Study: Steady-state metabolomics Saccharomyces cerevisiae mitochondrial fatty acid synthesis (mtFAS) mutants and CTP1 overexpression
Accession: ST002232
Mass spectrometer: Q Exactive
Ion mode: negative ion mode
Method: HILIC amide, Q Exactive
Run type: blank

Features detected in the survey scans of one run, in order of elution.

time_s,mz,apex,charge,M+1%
194,179.094,2.4e6,-,-
194,239.069,2.4e6,-,-
194,154.062,2.4e6,-,-
194,270.111,2.4e6,-,-
194,174.031,2.4e6,-,-
194,296.126,2.3e6,-,-
194,238.110,2.3e6,-,-
194,238.074,2.3e6,-,-
194,292.132,2.3e6,-,-
194,263.105,2.3e6,-,-
194,231.089,2.3e6,-,-
194,137.072,2.3e6,-,-
194,215.058,2.3e6,-,-
194,220.084,2.2e6,-,-
194,231.100,2.2e6,-,-
194,244.120,2.2e6,-,-
194,268.131,2.2e6,-,-
194,197.047,2.2e6,-,-
194,271.095,2.2e6,-,-
194,285.110,2.2e6,-,-
194,216.053,2.2e6,-,-
194,284.126,2.2e6,-,-
194,173.058,2.1e6,-,-
194,137.083,2.1e6,-,-
194,256.120,2.2e6,-,-
194,151.099,2.2e6,-,-
196,121.028,3.2e6,-,-
196,178.099,2.7e6,-,-
196,144.044,3.0e6,-,-
196,162.079,8.4e6,-,-
196,243.100,5.3e6,-,-
196,170.073,4.5e6,-,-
196,195.068,4.4e6,-,-
196,253.084,4.1e6,-,-
196,147.057,3.7e6,-,-
196,282.111,3.7e6,-,-
196,253.121,3.3e6,-,-
196,202.110,3.2e6,-,-
196,294.111,3.0e6,-,-
196,244.084,3.0e6,-,-
196,160.088,2.9e6,-,-
196,241.121,2.9e6,-,-
196,199.099,2.9e6,-,-
196,137.083,2.8e6,-,-
196,98.025,2.8e6,-,-
196,279.111,2.7e6,-,-
196,293.127,2.7e6,-,-
196,197.058,2.7e6,-,-
196,245.116,2.7e6,-,-
196,281.116,2.6e6,-,-
196,292.132,2.6e6,-,-
196,268.095,2.5e6,-,-
196,276.100,2.5e6,-,-
196,246.100,2.4e6,-,-
196,308.126,2.3e6,-,-
196,160.071,2.3e6,-,-
196,173.066,2.2e6,-,-
196,265.121,2.2e6,-,-
196,254.105,2.2e6,-,-
196,238.110,2.1e6,-,-
197,267.100,4.0e6,-,-
197,269.116,3.8e6,-,-
197,215.105,3.7e6,-,-
197,280.095,2.6e6,-,-
197,291.111,2.5e6,-,-
197,254.116,2.4e6,-,-
197,279.100,2.3e6,-,-
198,123.068,2.3e6,-,-
198,82.041,8.4e6,-,-
198,149.083,2.2e6,-,-
198,110.044,2.1e6,-,-
199,162.079,1.0e7,-,-
199,82.030,9.9e6,-,-
199,134.073,8.1e6,-,-
199,138.068,7.9e6,-,-
199,81.046,7.9e6,-,-
199,143.037,7.7e6,-,-
199,120.021,7.7e6,-,-
199,119.062,7.7e6,-,-
199,111.020,5.6e6,-,-
199,108.021,5.3e6,-,-
199,125.036,5.1e6,-,-
199,104.026,5.0e6,-,-
199,97.041,5.0e6,-,-
199,152.047,4.9e6,-,-
199,164.083,4.8e6,-,-
199,149.083,4.3e6,-,-
199,181.052,4.3e6,-,-
199,117.046,4.2e6,-,-
199,94.041,4.0e6,-,-
199,119.037,3.8e6,-,-
199,138.031,3.6e6,-,-
199,139.052,3.4e6,-,-
199,158.056,3.4e6,-,-
199,130.046,3.3e6,-,-
199,177.042,3.3e6,-,-
199,94.005,3.3e6,-,-
199,94.030,3.0e6,-,-
199,93.046,3.0e6,-,-
199,98.025,2.8e6,-,-
199,102.010,2.6e6,-,-
199,160.088,2.3e6,-,-
199,154.062,2.1e6,-,-
199,110.073,3.2e6,-,-
199,137.083,2.3e6,-,-
199,192.078,2.1e6,-,-
201,106.045,3.5e6,-,-
201,106.037,3.4e6,-,-
202,134.895,7.7e6,-,-
202,82.041,9.7e6,-,-
202,188.094,9.4e6,-,-
202,174.079,9.1e6,-,-
202,196.063,8.7e6,-,-
202,162.079,8.4e6,-,-
202,110.036,8.2e6,-,-
202,201.078,7.8e6,-,-
202,147.031,7.8e6,-,-
202,227.105,7.7e6,-,-
202,158.073,7.6e6,-,-
202,169.052,7.6e6,-,-
202,158.047,7.5e6,-,-
202,174.067,7.5e6,-,-
202,239.105,7.5e6,-,-
202,188.058,7.2e6,-,-
202,135.068,7.2e6,-,-
202,190.074,7.1e6,-,-
202,224.094,6.5e6,-,-
202,200.058,6.3e6,-,-
202,199.063,6.2e6,-,-
202,148.063,6.1e6,-,-
202,229.084,5.9e6,-,-
202,158.036,5.9e6,-,-
202,203.094,5.8e6,-,-
202,251.105,5.6e6,-,-
202,191.094,5.5e6,-,-
202,255.100,5.5e6,-,-
202,172.052,5.4e6,-,-
202,164.047,5.4e6,-,-
202,199.074,5.4e6,-,-
202,226.074,5.3e6,-,-
202,160.063,5.2e6,-,-
202,205.073,5.2e6,-,-
202,201.089,5.1e6,-,-
202,150.031,5.1e6,-,-
202,197.083,4.7e6,-,-
202,137.036,4.7e6,-,-
202,185.047,4.6e6,-,-
202,266.116,4.5e6,-,-
202,203.058,4.2e6,-,-
202,178.062,4.2e6,-,-
202,176.047,4.1e6,-,-
202,212.058,4.0e6,-,-
202,123.020,4.0e6,-,-
202,214.110,4.0e6,-,-
202,240.100,3.9e6,-,-
202,213.078,3.8e6,-,-
202,132.061,3.8e6,-,-
202,215.094,3.8e6,-,-
202,170.073,3.7e6,-,-
202,187.099,3.6e6,-,-
202,189.042,3.4e6,-,-
202,232.084,3.4e6,-,-
202,176.094,3.4e6,-,-
202,146.056,3.4e6,-,-
202,230.068,3.4e6,-,-
202,138.031,3.4e6,-,-
202,177.042,3.2e6,-,-
202,190.062,3.2e6,-,-
202,179.058,3.2e6,-,-
202,227.069,3.1e6,-,-
202,226.110,3.1e6,-,-
202,244.084,2.8e6,-,-
202,238.073,2.8e6,-,-
202,238.110,2.7e6,-,-
202,174.042,2.7e6,-,-
202,188.083,2.6e6,-,-
202,226.085,2.6e6,-,-
202,271.095,2.5e6,-,-
202,258.100,2.5e6,-,-
202,131.041,2.5e6,-,-
202,122.073,2.5e6,-,-
202,291.111,2.5e6,-,-
202,294.111,2.5e6,-,-
202,229.073,2.4e6,-,-
202,110.025,2.3e6,-,-
202,91.034,2.3e6,-,-
202,202.110,2.3e6,-,-
202,323.137,2.2e6,-,-
202,174.031,2.2e6,-,-
202,265.120,2.2e6,-,-
202,188.047,2.1e6,-,-
202,215.058,2.1e6,-,-
202,245.079,2.1e6,-,-
202,211.074,9.0e6,-,-
202,252.100,8.9e6,-,-
202,241.084,7.1e6,-,-
202,204.089,6.8e6,-,-
202,243.100,6.7e6,-,-
202,223.074,6.2e6,-,-
202,191.058,6.1e6,-,-
202,170.047,5.4e6,-,-
202,264.100,5.2e6,-,-
202,230.105,5.1e6,-,-
202,242.105,5.0e6,-,-
202,278.116,4.9e6,-,-
202,267.100,4.7e6,-,-
202,282.111,4.7e6,-,-
202,238.085,4.6e6,-,-
202,146.047,4.6e6,-,-
202,253.084,4.6e6,-,-
202,165.078,4.4e6,-,-
202,269.115,4.3e6,-,-
202,217.073,4.3e6,-,-
202,134.060,4.3e6,-,-
202,257.116,4.3e6,-,-
202,215.105,4.1e6,-,-
202,241.121,4.0e6,-,-
202,166.062,4.0e6,-,-
202,253.121,3.9e6,-,-
202,268.095,3.7e6,-,-
202,215.069,3.7e6,-,-
202,176.058,3.6e6,-,-
202,162.031,3.6e6,-,-
202,249.089,3.5e6,-,-
202,222.079,3.4e6,-,-
202,239.069,3.4e6,-,-
202,296.126,3.3e6,-,-
202,280.131,3.3e6,-,-
202,281.116,3.2e6,-,-
202,197.058,3.2e6,-,-
202,276.100,3.2e6,-,-
202,254.116,3.1e6,-,-
202,270.111,3.1e6,-,-
202,305.127,3.0e6,-,-
202,199.099,2.9e6,-,-
202,231.100,2.9e6,-,-
202,219.089,2.9e6,-,-
202,279.111,2.8e6,-,-
202,263.105,2.7e6,-,-
202,250.084,2.7e6,-,-
202,285.111,2.7e6,-,-
202,280.095,2.7e6,-,-
202,165.042,2.6e6,-,-
202,218.068,2.6e6,-,-
202,252.090,2.5e6,-,-
202,293.127,2.5e6,-,-
202,290.116,2.5e6,-,-
202,216.053,2.4e6,-,-
202,206.068,2.4e6,-,-
202,317.127,2.4e6,-,-
202,242.068,2.3e6,-,-
202,134.040,2.2e6,-,-
202,256.084,2.1e6,-,-
202,209.083,2.1e6,-,-
202,136.015,2.7e6,-,-
202,151.026,2.2e6,-,-
202,93.021,2.2e6,-,-
203,94.005,4.9e6,-,-
203,153.992,2.6e6,-,-
204,82.041,9.6e6,-,-
204,82.030,8.5e6,-,-
204,79.030,3.3e6,-,-
205,144.021,3.0e6,-,-
205,196.063,9.8e6,-,-
205,239.105,9.7e6,1,12
205,121.041,9.7e6,-,-
205,108.057,9.6e6,-,-
205,158.047,9.3e6,-,-
205,216.089,9.3e6,-,-
205,228.089,9.2e6,-,-
205,252.100,9.2e6,-,-
205,82.030,9.1e6,-,-
205,169.052,8.9e6,-,-
205,142.041,8.9e6,-,-
205,227.105,8.8e6,-,-
205,134.073,8.2e6,-,-
205,148.063,8.2e6,-,-
205,158.073,8.2e6,-,-
205,135.068,8.0e6,-,-
205,188.094,7.9e6,-,-
205,143.037,7.9e6,-,-
205,188.058,7.8e6,-,-
205,200.058,7.8e6,-,-
205,201.078,7.8e6,-,-
205,159.031,7.4e6,-,-
205,138.068,7.4e6,-,-
205,81.046,7.3e6,-,-
205,182.047,7.1e6,-,-
205,243.100,6.9e6,-,-
205,223.074,6.9e6,-,-
205,230.105,6.9e6,-,-
205,224.094,6.5e6,-,-
205,160.063,6.4e6,-,-
205,187.074,6.4e6,-,-
205,135.057,6.4e6,-,-
205,226.073,6.3e6,-,-
205,199.063,6.3e6,-,-
205,190.074,6.3e6,-,-
205,191.058,6.2e6,-,-
205,111.020,6.2e6,-,-
205,251.105,6.2e6,-,-
205,205.073,6.2e6,-,-
205,191.094,6.2e6,-,-
205,255.100,6.1e6,-,-
205,266.116,6.1e6,-,-
205,203.094,6.1e6,-,-
205,241.084,6.1e6,-,-
205,199.074,5.9e6,-,-
205,197.083,5.8e6,-,-
205,176.083,5.7e6,-,-
205,204.089,5.6e6,-,-
205,229.084,5.5e6,-,-
205,201.090,5.4e6,-,-
205,146.047,5.1e6,-,-
205,176.047,5.1e6,-,-
205,278.116,5.0e6,-,-
205,164.083,4.9e6,-,-
205,185.047,4.8e6,-,-
205,242.105,4.8e6,-,-
205,125.036,4.8e6,-,-
205,178.062,4.7e6,-,-
205,212.058,4.6e6,-,-
205,240.089,4.6e6,-,-
205,238.085,4.6e6,-,-
205,181.052,4.6e6,-,-
205,282.111,4.5e6,-,-
205,172.052,4.4e6,-,-
205,222.079,4.4e6,-,-
205,257.116,4.3e6,-,-
205,249.089,4.2e6,-,-
205,104.026,4.2e6,-,-
205,152.047,4.2e6,-,-
205,97.041,4.2e6,-,-
205,215.105,4.1e6,-,-
205,218.105,4.1e6,-,-
205,215.094,4.1e6,-,-
205,217.073,4.1e6,-,-
205,151.052,4.0e6,-,-
205,267.100,4.0e6,-,-
205,149.036,4.0e6,-,-
205,253.121,4.0e6,-,-
205,151.063,4.0e6,-,-
205,195.068,4.0e6,-,-
205,203.058,4.0e6,-,-
205,176.094,3.9e6,-,-
205,253.084,3.9e6,-,-
205,213.078,3.9e6,-,-
205,118.005,3.9e6,-,-
205,166.062,3.8e6,-,-
205,214.110,3.8e6,-,-
205,197.058,3.7e6,-,-
205,294.111,3.7e6,-,-
205,226.110,3.7e6,-,-
205,119.037,3.7e6,-,-
205,149.083,3.6e6,-,-
205,250.084,3.6e6,-,-
205,269.115,3.6e6,-,-
205,241.121,3.6e6,-,-
205,94.041,3.6e6,-,-
205,138.031,3.5e6,-,-
205,187.099,3.5e6,-,-
205,276.100,3.5e6,-,-
205,240.100,3.5e6,-,-
205,121.060,3.4e6,-,-
205,279.111,3.4e6,-,-
205,280.131,3.4e6,-,-
205,226.085,3.4e6,-,-
205,189.042,3.4e6,-,-
205,254.116,3.3e6,-,-
205,296.126,3.3e6,-,-
205,176.058,3.3e6,-,-
205,230.068,3.3e6,-,-
205,215.069,3.3e6,-,-
205,190.062,3.2e6,-,-
205,291.111,3.2e6,-,-
205,232.084,3.2e6,-,-
205,244.084,3.2e6,-,-
205,175.099,3.2e6,-,-
205,246.099,3.1e6,-,-
205,239.069,3.1e6,-,-
205,208.063,3.1e6,-,-
205,268.095,3.1e6,-,-
205,129.046,3.1e6,-,-
205,139.052,3.1e6,-,-
205,235.074,3.0e6,-,-
205,199.099,2.9e6,-,-
205,219.089,2.9e6,-,-
205,305.127,2.8e6,-,-
205,193.073,2.8e6,-,-
205,231.100,2.8e6,-,-
205,202.110,2.8e6,-,-
205,123.068,2.8e6,-,-
205,215.058,2.7e6,-,-
205,96.009,2.6e6,-,-
205,178.073,2.6e6,-,-
205,270.111,2.6e6,-,-
205,254.105,2.6e6,-,-
205,238.073,2.6e6,-,-
205,94.030,2.6e6,-,-
205,165.042,2.5e6,-,-
